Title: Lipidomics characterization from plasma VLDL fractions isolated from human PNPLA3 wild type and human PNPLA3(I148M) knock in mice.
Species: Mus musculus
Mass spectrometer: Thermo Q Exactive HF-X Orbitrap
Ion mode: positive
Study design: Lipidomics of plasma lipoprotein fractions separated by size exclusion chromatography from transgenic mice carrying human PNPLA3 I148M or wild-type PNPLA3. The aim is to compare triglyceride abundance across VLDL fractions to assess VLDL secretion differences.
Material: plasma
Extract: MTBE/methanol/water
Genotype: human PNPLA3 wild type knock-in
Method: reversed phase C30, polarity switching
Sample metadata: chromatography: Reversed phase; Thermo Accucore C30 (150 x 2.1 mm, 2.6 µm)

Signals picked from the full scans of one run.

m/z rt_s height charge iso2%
444.263 221 1.7e5 - -
442.000 229 1.3e5 - -
510.356 238 1.2e5 - -
242.035 246 4.2e5 - -
256.087 246 1.4e5 - -
201.008 246 1.3e5 - -
224.012 247 2.2e5 - -
300.290 252 1.5e5 - -
425.267 253 1.5e5 - -
312.362 254 4.7e5 1 -
299.258 254 1.7e5 - -
447.248 254 1.6e5 - -
407.256 254 1.5e5 - -
555.177 258 2.1e5 - -
371.101 260 2.5e5 1 -
554.176 261 4.2e5 - -
556.174 261 1.2e5 - -
314.341 267 2.7e5 1 -
672.526 273 5.2e5 - -
716.552 274 3.4e5 - -
374.363 276 1.2e5 - -
673.529 280 2.0e5 - -
651.443 281 1.5e5 - -
650.440 284 4.3e5 - -
629.503 284 2.7e5 1 -
270.315 286 1.2e5 - -
585.477 289 3.6e5 - -
325.271 302 3.5e5 1 -
408.368 307 5.5e5 1 -
391.342 307 1.6e5 - -
364.342 313 2.8e5 - -
347.316 313 1.3e5 - -
383.444 321 2.1e5 - -
431.384 338 2.7e5 - -
474.390 338 3.4e5 - -
430.364 338 2.6e5 - -
686.542 338 1.5e5 - -
208.170 339 1.3e5 - -
642.516 343 2.0e5 1 -
598.489 348 2.8e5 1 -
554.463 354 3.7e5 1 -
510.437 361 3.4e5 1 -
628.195 366 5.5e5 1 38
371.101 366 1.1e5 - -
466.410 367 3.3e5 1 -
339.287 368 1.3e5 - -
422.384 373 2.4e5 - -
328.321 381 1.6e5 - -
378.358 381 1.4e5 - -
368.425 391 2.0e5 - -
339.139 393 1.2e5 - -
702.537 396 5.8e5 - -
557.445 396 2.3e5 - -
804.605 400 1.4e5 - -
717.613 402 1.9e5 - -
747.566 402 1.8e5 - -
600.468 402 5.9e5 - -
703.540 403 3.0e5 - -
678.471 403 2.4e5 1 -
776.573 406 1.9e5 - -
689.524 406 1.8e5 - -
327.178 406 1.2e5 - -
496.385 406 1.1e5 - -
395.356 407 2.5e5 - -
406.353 408 1.4e5 - -
325.198 408 1.2e5 - -
436.342 409 2.0e5 - -
733.550 409 1.1e5 - -
601.472 409 2.2e5 - -
645.498 409 2.1e5 - -
454.293 410 3.5e5 1 -
479.348 410 2.0e5 1 -
429.240 410 1.7e5 - -
279.158 411 1.6e5 - -
717.556 411 1.4e5 - -
688.521 412 3.6e5 - -
834.615 414 1.7e5 - -
328.284 415 1.3e5 - -
616.490 415 1.2e5 - -
746.563 416 4.3e5 - -
790.589 416 2.9e5 - -
339.373 416 1.5e5 - -
406.329 417 3.9e5 - -
371.315 417 3.7e5 - -
659.514 417 3.4e5 - -
388.342 417 2.0e5 - -
203.150 417 1.2e5 - -
421.352 418 1.3e5 - -
255.145 418 1.2e5 - -
369.298 419 1.5e5 - -
384.347 420 3.2e5 - -
448.338 420 1.3e5 - -
552.403 422 1.4e5 - -
760.578 426 2.2e5 - -
311.256 429 1.5e5 - -
739.574 432 3.7e5 - -
725.688 432 3.3e5 - -
875.756 432 1.6e5 - -
392.373 433 1.2e5 - -
760.666 434 2.9e5 - -
407.334 434 1.4e5 - -
378.321 434 1.1e5 - -
761.693 436 1.8e5 - -
726.611 436 1.8e5 - -
478.410 436 1.4e5 - -
475.394 436 1.3e5 - -
215.175 436 1.2e5 - -
716.630 437 1.7e5 - -
720.653 437 1.2e5 - -
740.578 438 1.9e5 - -
487.361 438 1.3e5 - -
364.305 438 1.3e5 - -
786.686 439 1.6e5 - -
665.597 439 3.8e5 1 -
701.547 439 1.2e5 - -
353.303 440 1.6e5 - -
726.692 440 1.5e5 - -
700.607 441 5.5e5 - -
746.676 441 5.4e5 1 20
683.609 442 4.5e5 1 -
739.704 442 1.2e5 - -
211.092 443 1.3e5 - -
310.235 443 1.2e5 - -
708.170 443 1.2e5 - -
680.638 444 1.9e5 - -
409.312 445 2.3e5 - -
707.169 446 1.4e5 - -
740.700 446 1.2e5 - -
684.660 447 1.4e5 - -
256.227 447 1.2e5 - -
420.368 453 2.0e5 - -
786.686 455 1.2e5 - -
760.697 456 1.4e5 - -
436.358 458 5.3e5 - -
679.635 458 3.0e5 - -
293.209 458 1.2e5 - -
225.196 458 1.1e5 - -
759.673 459 2.2e5 - -
769.714 459 1.9e5 - -
312.326 460 4.0e5 1 -
492.403 463 1.9e5 1 -
307.031 464 1.2e5 - -
470.421 465 2.4e5 - -
419.315 469 1.7e5 - -
339.345 479 4.2e5 - -
266.173 479 1.5e5 - -
437.361 484 2.1e5 - -
339.373 484 1.3e5 - -
409.371 489 1.2e5 - -
404.331 490 1.4e5 - -
361.327 492 1.3e5 - -
441.298 493 1.9e5 - -
312.326 497 1.4e5 - -
229.105 498 1.2e5 - -
709.682 500 1.7e5 - -
729.651 501 5.4e5 1 -
227.101 502 1.2e5 - -
751.633 503 3.2e5 1 -
277.069 504 1.3e5 - -
731.661 505 1.6e5 - -
223.070 506 1.8e5 - -
776.233 515 5.6e5 1 52
781.189 515 1.4e5 - -
360.323 516 4.6e5 - -
256.087 520 1.2e5 - -
755.561 531 1.6e5 - -
294.939 534 1.1e5 - -
311.183 541 1.5e5 - -
447.345 562 1.4e5 - -
516.426 567 2.0e5 - -
512.504 573 1.7e5 - -
626.216 576 1.4e5 - -
307.031 576 1.2e5 - -
673.529 576 1.2e5 - -
466.535 581 5.1e5 1 -
786.632 581 2.0e5 - -
309.167 585 1.2e5 - -
266.147 588 1.2e5 - -
850.252 591 4.1e5 1 69
239.080 593 1.2e5 - -
395.350 605 4.2e5 - -
338.217 607 1.2e5 - -
786.632 608 2.1e5 - -
322.253 608 1.4e5 - -
512.301 612 1.2e5 - -
281.172 614 1.4e5 - -
675.624 616 1.7e5 - -
746.661 616 2.1e5 - -
370.332 616 1.2e5 - -
674.620 618 3.7e5 - -
639.583 618 2.2e5 - -
203.150 618 1.3e5 - -
745.657 619 4.2e5 - -
660.609 621 2.3e5 - -
675.544 621 1.6e5 - -
780.554 627 2.3e5 1 -
325.198 628 1.6e5 - -
803.605 628 1.3e5 - -
480.551 629 1.2e5 - -
804.554 636 4.9e5 1 -
